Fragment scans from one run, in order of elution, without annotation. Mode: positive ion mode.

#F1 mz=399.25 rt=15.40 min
- over 15%: 199.0885,299.1588
- up to 15%: 255.1760,381.2637

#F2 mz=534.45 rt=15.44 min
- over 15%: 474.3602,499.3014,516.4127,517.3555,525.5566
- up to 15%: 123.0521,157.0620,171.1463,290.2151,329.3256,361.3177,362.4257,404.3152,421.2778,435.3333,439.1717,446.4814,447.2902,457.3072,459.2814,460.3009,471.3489,475.3046,476.2944,477.2397,488.1458,518.4070,526.5339

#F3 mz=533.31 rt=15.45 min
- over 15%: 403.2342,473.2849,475.2159,498.2336,514.4943,515.4191,516.3926,524.9341
- up to 15%: 123.1622,137.0671,229.1302,255.1254,297.2335,319.1989,343.0979,361.2460,401.3848,413.0655,419.2571,445.4009,456.3544,457.3723,459.3152,487.4101,489.3873,497.4155,521.8737,527.4138

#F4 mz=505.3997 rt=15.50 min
- over 15%: 445.1232,447.4668,487.3078,488.2838,496.8060
- up to 15%: 226.8921,274.9043,304.0032,305.2148,319.2522,329.2284,347.3850,373.2927,375.3618,385.3594,387.3537,389.1430,391.2381,417.2914,431.2700,433.4026,443.3121,446.4720,459.2770,468.7716,469.5751,470.2513,477.3019

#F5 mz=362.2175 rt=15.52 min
- over 15%: 98.9876,113.0169,344.3524,345.1659,362.2212
- up to 15%: 93.1115,97.0588,111.0946,115.0896,123.0986,131.0480,132.1474,141.0507,157.1907,179.1384,181.0737,215.0460,232.2014,243.2746,260.0912,285.1672,287.2471,295.2521,302.1709,303.1455,304.1454,307.1731,327.0913

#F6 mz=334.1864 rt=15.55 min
- over 15%: 97.0257,101.1181,109.0777,111.0326,114.9913,123.1288,149.0955,157.0999,169.0986,171.1853,204.2043,274.2793,288.2827,299.1932,316.1914,317.1711
- up to 15%: 99.1219,125.0429,131.0871,139.0017,141.1558,167.1692,215.0779,243.1431,271.2023,276.2815,289.2982,298.1332

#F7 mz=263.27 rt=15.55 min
- over 15%: 132.1384
- up to 15%: 104.9920,146.1541,245.1165,245.1533,245.2269

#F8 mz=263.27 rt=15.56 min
- over 15%: 132.1301,245.2422
- up to 15%: 146.1210,203.0829,205.1361,217.2499,221.0951

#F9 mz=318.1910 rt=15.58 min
- over 15%: 97.0594,99.0428,157.0023,301.1016
- up to 15%: 95.0928,101.1217,109.0874,111.0244,113.1017,115.0270,123.1319,125.0148,127.0821,137.0546,141.1232,143.0733,153.1878,155.1515,165.1841,168.9812,183.1286,203.1693,227.0866,241.1905,243.1310,255.1862,283.1815,299.9908

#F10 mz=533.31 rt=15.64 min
- over 15%: 403.3163,445.3194,473.2993,475.3545,515.3304,516.3100,524.8356
- up to 15%: 123.0793,197.1703,255.1488,271.2909,305.1459,311.2934,343.2008,345.2380,347.3254,419.1848,433.3125,456.2591,457.2788,459.2017,471.4069,474.1169,487.3951,489.3959,497.3792,498.2398,525.4803

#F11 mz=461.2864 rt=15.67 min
- over 15%: 155.1926,289.1342,303.2738,307.1743,321.1763,329.2603,401.3018,403.3468,443.3061,444.2285
- up to 15%: 99.0982,149.0304,177.0846,209.0972,255.1598,269.1481,277.1653,331.2146,345.0724,347.1529,387.2336,405.2700,415.1698,417.3925,419.2621,425.2818,426.3060,442.3602

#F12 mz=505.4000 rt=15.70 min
- over 15%: 417.4221,445.3806,469.3158,487.3843,488.3587,497.4006
- up to 15%: 253.1605,259.2831,295.3190,313.1443,319.2003,333.3245,335.1819,351.0907,375.1884,379.4350,403.3336,428.2945,429.3103,431.2935,441.5353,443.4941,447.3241,448.2267,459.5101,461.4515,470.3649,496.3660

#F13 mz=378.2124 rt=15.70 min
- over 15%: 95.1007,99.0389,101.1031,113.0536,115.1106,139.0656,141.0646,142.1567,157.0804,248.0035,343.2984,360.3024,361.1619
- up to 15%: 81.1058,109.1382,125.1257,131.1483,136.9998,155.0648,159.1073,178.9877,246.2785,265.2257,311.2130,316.3753,318.2206,342.3086,369.3148

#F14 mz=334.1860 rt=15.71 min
- over 15%: 99.1033,101.0871,109.0868,113.1258,115.1061,149.0983,157.0722,167.1526,169.1413,171.0156,215.1052,299.2694,316.2175,317.1275
- up to 15%: 111.1437,139.1504,141.1151,154.9985,159.2082,193.1487,260.2516,271.1852,274.1988,276.2971,289.0024,292.2535,298.2653,317.8950

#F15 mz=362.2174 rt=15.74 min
- over 15%: 97.1232,99.0579,113.0900,344.1884,345.1587
- up to 15%: 101.0138,109.0414,111.0995,115.0630,123.0268,141.1355,157.0693,169.1356,171.1341,181.2006,211.0348,215.0679,232.1741,271.2008,274.2258,285.2363,287.0883,299.1415,302.1675,316.3518,318.2014,320.3246,327.0670

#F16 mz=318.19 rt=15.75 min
- over 15%: 99.0606,157.0421,301.1585
- up to 15%: 95.0185,97.0537,101.1023,109.0847,111.0442,113.0019,115.0942,123.1454,125.1669,127.0478,137.0746,141.1444,143.1795,155.0858,165.0579,169.0845,183.1365,187.1640,199.2216,241.0535,243.1691,276.1852,283.1553

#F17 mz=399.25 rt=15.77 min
- over 15%: 299.1722
- up to 15%: 199.0632,255.1796,381.2488

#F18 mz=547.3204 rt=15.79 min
- over 15%: 417.1913,459.3223,487.3304,489.3444,529.4118,530.3279
- up to 15%: 305.1805,343.1998,345.1929,346.2055,347.3014,357.1895,361.1822,387.1128,403.3308,415.2967,427.2767,447.3825,470.4713,471.4461,473.2882,501.4222,503.4944,511.2278,512.3395,515.3800,528.3530,536.5602

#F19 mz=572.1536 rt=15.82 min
- over 15%: 184.0343,262.0813,293.0456,446.1161
- up to 15%: 214.9987,260.0657

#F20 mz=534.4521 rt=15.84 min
- over 15%: 404.3625,474.3475,476.4680,499.3918,516.3898,517.4290,525.6088
- up to 15%: 113.1234,123.1140,139.0601,157.1150,171.1652,181.1110,255.1732,271.2486,309.2991,315.0845,346.3899,361.1120,446.3238,447.3971,457.3607,459.3202,460.3584,475.3955,489.2803,491.2123,498.6051

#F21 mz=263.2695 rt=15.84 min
- over 15%: 132.1384
- up to 15%: 104.9922,109.1011,123.0803,137.0959,203.1062,217.1594,245.1172,245.1539,245.2271

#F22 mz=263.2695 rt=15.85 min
- over 15%: 132.1207,245.1480
- up to 15%: 146.1122,205.1530

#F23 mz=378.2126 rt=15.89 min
- over 15%: 95.1118,97.0879,99.0934,111.1375,113.1007,115.1515,123.1488,137.0866,141.1816,142.1637,157.0479,248.1054,343.1770,360.3612,361.2422
- up to 15%: 125.1580,139.0728,153.1116,155.1942,171.1883,185.1042,289.2354,290.1168,295.2054,318.2244,320.2099,363.2623,369.3125

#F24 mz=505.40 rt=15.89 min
- over 15%: 445.3604,487.3151,488.2635,496.8400
- up to 15%: 123.0556,223.1378,270.2514,273.0637,277.2243,306.1293,316.3317,318.3186,331.3123,335.2978,357.3250,361.3325,375.2499,391.3461,401.2667,405.2484,417.2403,428.3055,429.3586,443.0554,447.3382,461.3513,469.4100,470.1949

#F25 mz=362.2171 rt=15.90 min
- over 15%: 99.0964,344.3329,345.2177
- up to 15%: 109.1464,111.1199,113.1400,115.0603,123.1391,133.1132,139.1378,153.1455,157.0534,169.1634,171.1509,177.1529,181.1992,199.2167,221.2277,232.2301,285.1334,295.2343,299.2427,302.2714,304.3044,316.2614,327.2316,334.2915,343.2303

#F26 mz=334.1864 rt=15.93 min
- over 15%: 101.0756,109.1199,113.1294,115.1223,167.1948,169.1098,171.1397,316.2555,317.2455
- up to 15%: 99.1255,111.1035,139.1288,141.1687,143.1153,149.1136,157.0714,183.2134,189.0454,203.2530,204.1887,215.2729,229.0945,271.2053,274.3087,276.3047,292.2038,299.2507,306.1508

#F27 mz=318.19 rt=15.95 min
- over 15%: 99.0381,157.0542,300.3213,301.1290
- up to 15%: 97.0703,101.0655,109.1412,111.0849,113.0535,115.1381,123.0973,125.1026,127.0837,141.0358,143.1123,155.1543,165.1599,169.0998,171.0945,183.1280,187.1769,203.1465,241.1208,243.0744,283.1457

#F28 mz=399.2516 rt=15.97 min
- over 15%: 299.1947
- up to 15%: 199.0760,353.3249,381.2923

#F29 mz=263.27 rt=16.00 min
- over 15%: 132.1383
- up to 15%: 104.9922,123.0802,245.1170,245.1531,245.2260

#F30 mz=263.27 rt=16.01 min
- over 15%: 132.1026,245.1669

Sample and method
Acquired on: LTQ Velos ETD
Run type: blank
Method: LC-MS/MS lipidomics, positive mode
Dataset: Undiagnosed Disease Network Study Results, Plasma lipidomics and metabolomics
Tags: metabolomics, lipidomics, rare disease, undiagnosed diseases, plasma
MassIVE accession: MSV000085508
